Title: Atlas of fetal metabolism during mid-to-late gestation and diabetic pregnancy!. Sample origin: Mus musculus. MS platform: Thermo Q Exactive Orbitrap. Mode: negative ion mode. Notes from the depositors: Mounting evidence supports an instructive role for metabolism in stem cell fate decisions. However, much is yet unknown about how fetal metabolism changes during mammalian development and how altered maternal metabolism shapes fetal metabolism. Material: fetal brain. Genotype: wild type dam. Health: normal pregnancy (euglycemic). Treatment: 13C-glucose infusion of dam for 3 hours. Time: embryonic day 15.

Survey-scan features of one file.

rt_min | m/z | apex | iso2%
0.26 | 182.937 | 8.3e4 | -
0.26 | 166.031 | 2.7e4 | -
0.44 | 182.896 | 5.6e4 | -
0.61 | 79.955 | 3.3e4 | -
0.72 | 106.942 | 1.3e4 | -
0.78 | 166.076 | 3.1e4 | -
0.89 | 184.891 | 1.3e4 | -
1.06 | 166.060 | 2.5e4 | -
1.11 | 182.937 | 1.0e5 | -
1.11 | 79.955 | 3.5e4 | -
1.11 | 167.052 | 2.3e4 | -
1.18 | 166.046 | 2.4e4 | -
1.18 | 154.945 | 1.6e4 | -
1.39 | 838.555 | 2.3e5 | -
1.39 | 485.172 | 2.2e5 | -
1.39 | 808.508 | 2.2e5 | -
1.39 | 773.532 | 2.1e5 | -
1.39 | 416.758 | 1.5e5 | -
1.39 | 786.526 | 1.4e5 | -
1.39 | 732.478 | 1.4e5 | -
1.39 | 758.493 | 1.4e5 | -
1.39 | 865.497 | 1.4e5 | -
1.39 | 92.727 | 1.0e5 | -
1.39 | 819.514 | 9.4e4 | -
1.39 | 745.499 | 8.6e4 | -
1.39 | 184.987 | 3.4e4 | -
1.44 | 121.321 | 2.1e5 | -
1.44 | 547.236 | 1.8e5 | -
1.44 | 714.504 | 1.2e5 | -
1.44 | 367.356 | 1.2e5 | -
1.44 | 428.206 | 9.9e4 | -
1.44 | 890.553 | 7.3e4 | -
1.44 | 121.572 | 5.7e4 | -
1.49 | 283.209 | 2.4e5 | -
1.49 | 894.580 | 2.3e5 | -
1.49 | 469.246 | 2.2e5 | -
1.49 | 814.519 | 2.1e5 | -
1.49 | 311.294 | 1.9e5 | -
1.49 | 331.263 | 1.6e5 | -
1.49 | 305.247 | 1.5e5 | -
1.49 | 864.534 | 1.3e5 | -
1.49 | 736.488 | 1.2e5 | -
1.49 | 329.249 | 1.2e5 | -
1.49 | 637.303 | 1.2e5 | -
1.49 | 182.934 | 1.1e5 | -
1.49 | 90.951 | 1.1e5 | -
1.49 | 335.151 | 1.1e5 | -
1.49 | 295.122 | 9.6e4 | -
1.49 | 368.261 | 8.9e4 | -
1.49 | 223.027 | 8.9e4 | -
1.49 | 341.176 | 7.4e4 | -
1.49 | 806.587 | 7.1e4 | -
1.49 | 778.556 | 6.8e4 | -
1.49 | 357.278 | 6.4e4 | -
1.49 | 283.232 | 6.2e4 | -
1.49 | 136.821 | 6.2e4 | -
1.49 | 854.587 | 5.7e4 | -
1.49 | 742.535 | 5.4e4 | -
1.49 | 184.932 | 4.3e4 | -
1.53 | 91.242 | 2.0e5 | -
1.53 | 265.147 | 1.7e5 | -
1.53 | 313.077 | 1.5e5 | -
1.53 | 280.199 | 1.4e5 | -
1.53 | 896.595 | 1.2e5 | -
1.53 | 421.224 | 1.2e5 | -
1.53 | 227.154 | 1.2e5 | -
1.53 | 88.172 | 1.2e5 | -
1.53 | 293.177 | 1.1e5 | -
1.53 | 249.184 | 1.1e5 | -
1.53 | 267.091 | 1.1e5 | -
1.53 | 356.278 | 1.1e5 | -
1.53 | 336.325 | 9.7e4 | -
1.53 | 251.200 | 9.3e4 | -
1.53 | 555.270 | 9.0e4 | -
1.53 | 93.618 | 9.0e4 | -
1.53 | 239.200 | 8.8e4 | -
1.53 | 267.232 | 8.6e4 | -
1.53 | 295.226 | 8.4e4 | -
1.53 | 801.569 | 8.4e4 | -
1.53 | 547.421 | 8.4e4 | -
1.53 | 70.816 | 8.3e4 | -
1.53 | 716.519 | 7.5e4 | -
1.53 | 91.287 | 7.3e4 | -
1.53 | 326.145 | 7.2e4 | -
1.53 | 88.060 | 7.0e4 | -
1.53 | 681.292 | 6.9e4 | -
1.53 | 564.341 | 6.9e4 | -
1.53 | 799.558 | 6.8e4 | -
1.53 | 84.946 | 6.0e4 | -
1.53 | 307.263 | 5.7e4 | -
1.53 | 391.246 | 5.6e4 | -
1.53 | 284.317 | 5.2e4 | -
1.58 | 299.257 | 2.2e5 | -
1.58 | 326.268 | 2.0e5 | -
1.58 | 280.237 | 1.7e5 | -
1.58 | 400.304 | 1.6e5 | -
1.58 | 91.176 | 1.6e5 | -
1.58 | 283.136 | 1.6e5 | -
1.58 | 283.319 | 1.5e5 | -
1.58 | 750.538 | 1.4e5 | -
1.58 | 255.260 | 1.4e5 | -
1.58 | 412.187 | 1.4e5 | -
1.58 | 270.206 | 1.3e5 | -
1.58 | 311.221 | 1.2e5 | -
1.58 | 403.186 | 1.1e5 | -
1.58 | 283.190 | 9.9e4 | -
1.58 | 776.545 | 9.9e4 | -
1.58 | 241.179 | 8.1e4 | -
1.58 | 283.391 | 7.7e4 | -
1.58 | 87.837 | 7.4e4 | -
1.58 | 182.896 | 6.7e4 | -
1.58 | 341.268 | 6.4e4 | -
1.58 | 362.235 | 6.1e4 | -
1.58 | 323.268 | 6.1e4 | -
1.58 | 91.063 | 5.9e4 | -
1.58 | 277.216 | 5.6e4 | -
1.58 | 85.170 | 4.1e4 | -
1.64 | 738.489 | 2.0e5 | -
1.64 | 70.066 | 1.9e5 | -
1.64 | 340.247 | 1.8e5 | -
1.64 | 265.106 | 1.7e5 | -
1.64 | 310.310 | 1.7e5 | -
1.64 | 269.138 | 1.6e5 | -
1.64 | 294.242 | 1.6e5 | -
1.64 | 244.136 | 1.5e5 | -
1.64 | 227.292 | 1.3e5 | -
1.64 | 255.340 | 1.2e5 | -
1.64 | 255.205 | 1.1e5 | -
1.64 | 301.200 | 1.0e5 | -
1.64 | 241.071 | 9.6e4 | -
1.64 | 197.153 | 9.5e4 | -
1.64 | 285.221 | 8.0e4 | -
1.64 | 849.599 | 7.7e4 | -
1.64 | 373.257 | 7.6e4 | -
1.64 | 225.184 | 7.5e4 | -
1.64 | 522.280 | 7.3e4 | -
1.64 | 315.216 | 6.9e4 | -
1.64 | 688.488 | 5.4e4 | -
1.64 | 328.181 | 5.2e4 | -
1.69 | 280.141 | 2.4e5 | -
1.69 | 280.391 | 2.1e5 | -
1.69 | 211.132 | 1.9e5 | -
1.69 | 436.281 | 1.8e5 | -
1.69 | 385.164 | 1.6e5 | -
1.69 | 524.296 | 1.4e5 | -
1.69 | 401.158 | 1.4e5 | -
1.69 | 253.143 | 1.3e5 | -
1.69 | 599.317 | 1.2e5 | -
1.69 | 308.221 | 1.2e5 | -
1.69 | 182.987 | 1.1e5 | -
1.69 | 286.272 | 9.7e4 | -
1.69 | 313.237 | 9.6e4 | -
1.69 | 280.329 | 9.1e4 | -
1.69 | 619.286 | 8.9e4 | -
1.69 | 464.312 | 8.4e4 | -
1.69 | 322.237 | 8.0e4 | -
1.69 | 278.196 | 7.7e4 | -
1.69 | 250.074 | 7.1e4 | -
1.69 | 671.455 | 6.4e4 | -
1.69 | 763.557 | 6.2e4 | -
1.73 | 478.291 | 2.0e5 | -
1.73 | 198.185 | 1.7e5 | -
1.73 | 580.322 | 1.1e5 | -
1.73 | 199.132 | 1.1e5 | -
1.73 | 276.232 | 1.1e5 | -
1.73 | 326.232 | 9.3e4 | -
1.73 | 270.115 | 9.2e4 | -
1.73 | 604.322 | 8.8e4 | -
1.73 | 462.296 | 7.3e4 | -
1.73 | 299.221 | 6.5e4 | -
1.73 | 278.296 | 6.1e4 | -
1.73 | 227.248 | 6.0e4 | -
1.73 | 806.551 | 5.8e4 | -
1.73 | 568.264 | 5.3e4 | -
1.78 | 554.306 | 1.8e5 | -
1.78 | 848.593 | 1.8e5 | -
1.78 | 343.189 | 1.3e5 | -
1.78 | 409.233 | 1.2e5 | -
1.78 | 341.278 | 9.7e4 | -
1.78 | 281.315 | 9.1e4 | -
1.78 | 182.954 | 8.0e4 | -
1.78 | 163.111 | 7.1e4 | -
1.78 | 450.260 | 5.6e4 | -
1.78 | 540.327 | 5.2e4 | -
1.83 | 232.067 | 1.9e5 | -
1.83 | 170.117 | 1.7e5 | -
1.83 | 720.893 | 1.4e5 | -
1.83 | 528.290 | 1.4e5 | -
1.83 | 285.205 | 1.1e5 | -
1.83 | 242.175 | 1.1e5 | -
1.83 | 185.116 | 1.0e5 | -
1.83 | 465.142 | 9.0e4 | -
1.83 | 361.200 | 6.5e4 | -
1.83 | 227.127 | 6.2e4 | -
1.83 | 257.138 | 5.5e4 | -
1.83 | 201.148 | 5.1e4 | -
1.83 | 137.939 | 4.3e4 | -
1.83 | 91.038 | 3.1e4 | -
1.88 | 156.026 | 1.3e5 | -
1.93 | 185.026 | 2.2e5 | -
1.93 | 227.175 | 2.1e5 | -
1.93 | 188.037 | 2.1e5 | -
1.93 | 164.976 | 2.0e5 | -
1.93 | 171.101 | 2.0e5 | -
1.93 | 271.190 | 1.8e5 | -
1.93 | 173.116 | 1.5e5 | -
1.93 | 183.101 | 1.1e5 | -
1.93 | 145.121 | 8.7e4 | -
1.93 | 145.085 | 8.6e4 | -
1.93 | 127.075 | 8.0e4 | -
1.93 | 345.205 | 7.3e4 | -
1.93 | 903.457 | 6.8e4 | -
1.93 | 194.987 | 6.4e4 | -
1.93 | 213.112 | 5.4e4 | -
1.93 | 363.216 | 5.2e4 | -
1.93 | 155.069 | 5.2e4 | -
1.93 | 175.096 | 4.0e4 | -
1.98 | 157.085 | 2.4e5 | -
1.98 | 159.064 | 1.6e5 | -
1.98 | 218.048 | 1.2e5 | -
1.98 | 185.080 | 1.1e5 | -
1.98 | 152.070 | 1.1e5 | -
1.98 | 187.096 | 9.6e4 | -
1.98 | 243.158 | 9.5e4 | -
1.98 | 189.111 | 8.9e4 | -
1.98 | 163.015 | 8.9e4 | -
1.98 | 173.080 | 7.5e4 | -
1.98 | 201.111 | 7.3e4 | -
1.98 | 169.085 | 6.2e4 | -
1.98 | 215.091 | 5.8e4 | -
1.98 | 200.127 | 5.7e4 | -
1.98 | 201.075 | 5.4e4 | -
1.98 | 241.143 | 5.3e4 | -
1.98 | 178.049 | 5.3e4 | -
1.98 | 197.080 | 5.1e4 | -
1.98 | 213.076 | 4.0e4 | -
2.03 | 165.054 | 2.2e5 | -
2.03 | 220.063 | 2.2e5 | -
2.03 | 199.005 | 2.1e5 | -
2.03 | 145.049 | 1.3e5 | -
2.03 | 192.065 | 1.3e5 | -
2.03 | 273.090 | 9.2e4 | -
2.03 | 248.095 | 8.4e4 | -
2.03 | 390.107 | 7.0e4 | -
2.03 | 299.112 | 6.6e4 | -
2.03 | 226.107 | 6.6e4 | -
2.08 | 188.091 | 2.2e5 | -
2.08 | 185.128 | 1.4e5 | -
2.08 | 156.065 | 5.6e4 | -
2.08 | 116.927 | 5.3e4 | -
2.08 | 310.128 | 4.9e4 | -
2.08 | 102.062 | 4.7e4 | -
2.13 | 140.070 | 8.2e4 | -
2.13 | 114.956 | 2.0e4 | -
2.19 | 186.112 | 1.8e5 | -
2.19 | 179.010 | 1.6e5 | -
2.19 | 91.020 | 1.4e5 | -
2.19 | 237.090 | 9.6e4 | -
2.19 | 158.080 | 8.3e4 | -
2.19 | 182.954 | 7.5e4 | -
2.19 | 191.101 | 4.6e4 | -
2.19 | 242.006 | 3.7e4 | -
2.19 | 231.133 | 3.4e4 | -
2.19 | 206.021 | 3.3e4 | -
2.19 | 86.023 | 2.0e4 | -
2.19 | 166.021 | 1.8e4 | -
2.24 | 665.298 | 3.0e4 | -
2.24 | 160.023 | 2.0e4 | -
2.24 | 200.037 | 1.9e4 | -
2.24 | 186.075 | 1.8e4 | -
2.29 | 296.080 | 1.1e5 | -
2.29 | 232.117 | 7.9e4 | -
2.29 | 183.027 | 7.0e4 | -
2.29 | 149.026 | 6.2e4 | -
2.29 | 118.049 | 4.4e4 | -
2.29 | 188.033 | 2.4e4 | -
2.29 | 876.517 | 2.2e4 | -
2.29 | 164.033 | 1.8e4 | -
2.34 | 121.023 | 2.0e5 | -
2.34 | 121.032 | 1.8e5 | -
2.34 | 121.031 | 1.3e5 | -
2.34 | 121.010 | 8.4e4 | -
2.34 | 121.033 | 6.5e4 | -
2.34 | 77.038 | 6.4e4 | -
2.34 | 99.043 | 5.0e4 | -
2.34 | 121.037 | 4.6e4 | -
2.34 | 361.044 | 3.6e4 | -
2.40 | 120.993 | 1.6e5 | -
2.40 | 99.007 | 3.5e4 | -
2.40 | 127.049 | 3.3e4 | -
2.40 | 167.052 | 2.5e4 | -
2.40 | 114.054 | 2.4e4 | -
2.40 | 271.093 | 1.7e4 | -
2.40 | 152.034 | 1.6e4 | -
2.45 | 121.043 | 2.1e5 | -
2.45 | 146.026 | 1.0e5 | -
2.45 | 182.936 | 1.0e5 | -
2.45 | 188.985 | 9.9e4 | -
2.45 | 139.005 | 4.8e4 | -
2.45 | 154.997 | 2.9e4 | -
2.45 | 106.039 | 2.8e4 | -
2.45 | 126.054 | 1.8e4 | -
2.45 | 128.070 | 1.6e4 | -
2.50 | 241.081 | 2.0e5 | -
2.50 | 121.024 | 1.5e5 | -
2.50 | 123.900 | 6.8e4 | -
2.50 | 411.186 | 4.5e4 | -
2.50 | 184.966 | 4.4e4 | -
2.50 | 277.058 | 4.3e4 | -
2.50 | 114.935 | 4.2e4 | -
2.50 | 257.076 | 3.9e4 | -
2.50 | 105.934 | 3.9e4 | -
2.50 | 727.368 | 2.3e4 | -
2.50 | 116.933 | 2.3e4 | -
2.50 | 134.863 | 2.3e4 | -
2.50 | 244.154 | 1.7e4 | -
2.50 | 279.055 | 1.6e4 | -
2.50 | 107.932 | 1.4e4 | -
2.50 | 226.952 | 1.3e4 | -
2.55 | 121.039 | 2.1e5 | -
2.55 | 242.981 | 7.2e4 | -
2.55 | 130.929 | 6.5e4 | -
2.55 | 132.866 | 3.9e4 | -
2.55 | 109.028 | 3.6e4 | -
2.55 | 132.927 | 3.2e4 | -
2.55 | 125.898 | 2.3e4 | -
2.55 | 210.006 | 2.2e4 | -
2.55 | 280.311 | 1.7e4 | -
2.61 | 304.077 | 5.5e4 | -
2.61 | 479.212 | 1.9e4 | -
2.61 | 699.335 | 1.7e4 | -
2.66 | 121.063 | 1.1e5 | -
2.66 | 197.021 | 4.8e4 | -
2.66 | 172.060 | 3.0e4 | -
2.66 | 208.063 | 2.0e4 | -
2.66 | 166.110 | 1.5e4 | -
2.72 | 151.049 | 1.3e5 | -
2.72 | 188.938 | 3.2e4 | -
2.72 | 215.046 | 2.3e4 | -
2.72 | 272.017 | 2.1e4 | -
2.72 | 166.060 | 1.9e4 | -
2.72 | 138.940 | 1.6e4 | -
2.72 | 204.912 | 1.5e4 | -
2.77 | 177.021 | 1.5e5 | -
2.77 | 188.055 | 9.2e4 | -
2.77 | 217.118 | 8.7e4 | -
2.77 | 121.064 | 6.6e4 | -
2.77 | 137.034 | 4.3e4 | -
2.77 | 121.046 | 4.0e4 | -
2.77 | 228.049 | 3.3e4 | -
2.77 | 343.061 | 2.4e4 | -
2.77 | 355.096 | 1.6e4 | -
2.77 | 94.991 | 1.4e4 | -
2.77 | 227.127 | 1.4e4 | -
2.77 | 191.065 | 1.3e4 | -
2.77 | 357.060 | 1.2e4 | -
2.77 | 421.166 | 1.2e4 | -
2.82 | 113.034 | 7.6e4 | -
2.82 | 192.032 | 5.7e4 | -
2.82 | 187.107 | 4.2e4 | -
2.82 | 253.085 | 3.8e4 | -
2.82 | 182.995 | 2.7e4 | -
2.82 | 199.016 | 2.5e4 | -
2.82 | 211.036 | 2.1e4 | -
2.82 | 277.118 | 1.8e4 | -
2.82 | 151.005 | 1.4e4 | -
2.82 | 125.898 | 1.4e4 | -
2.82 | 255.046 | 1.4e4 | -
2.82 | 204.032 | 1.4e4 | -
2.82 | 158.117 | 1.3e4 | -
2.88 | 111.007 | 2.1e4 | -
2.88 | 210.043 | 1.4e4 | -
2.93 | 162.021 | 8.2e4 | -
2.93 | 215.102 | 3.5e4 | -
2.93 | 119.070 | 2.5e4 | -
2.93 | 164.028 | 1.6e4 | -
2.93 | 294.145 | 1.6e4 | -
2.93 | 255.096 | 1.5e4 | -
2.93 | 201.086 | 1.3e4 | -
2.98 | 133.990 | 8.5e4 | -
2.98 | 243.133 | 4.8e4 | -
2.98 | 158.044 | 4.8e4 | -
2.98 | 397.170 | 3.7e4 | -
2.98 | 263.043 | 3.4e4 | -
2.98 | 197.962 | 3.4e4 | -
2.98 | 460.191 | 2.9e4 | -
2.98 | 138.054 | 2.4e4 | -
2.98 | 704.389 | 2.2e4 | -
2.98 | 167.044 | 1.9e4 | -
2.98 | 188.155 | 1.6e4 | -
2.98 | 312.009 | 1.4e4 | -
2.98 | 193.106 | 1.3e4 | -
3.03 | 227.066 | 1.8e5 | -
3.03 | 182.956 | 8.4e4 | -
3.03 | 290.061 | 5.0e4 | -
3.03 | 252.086 | 3.7e4 | -
3.03 | 309.111 | 3.5e4 | -
3.03 | 160.096 | 3.5e4 | -
3.03 | 182.944 | 3.1e4 | -
3.03 | 292.139 | 3.0e4 | -
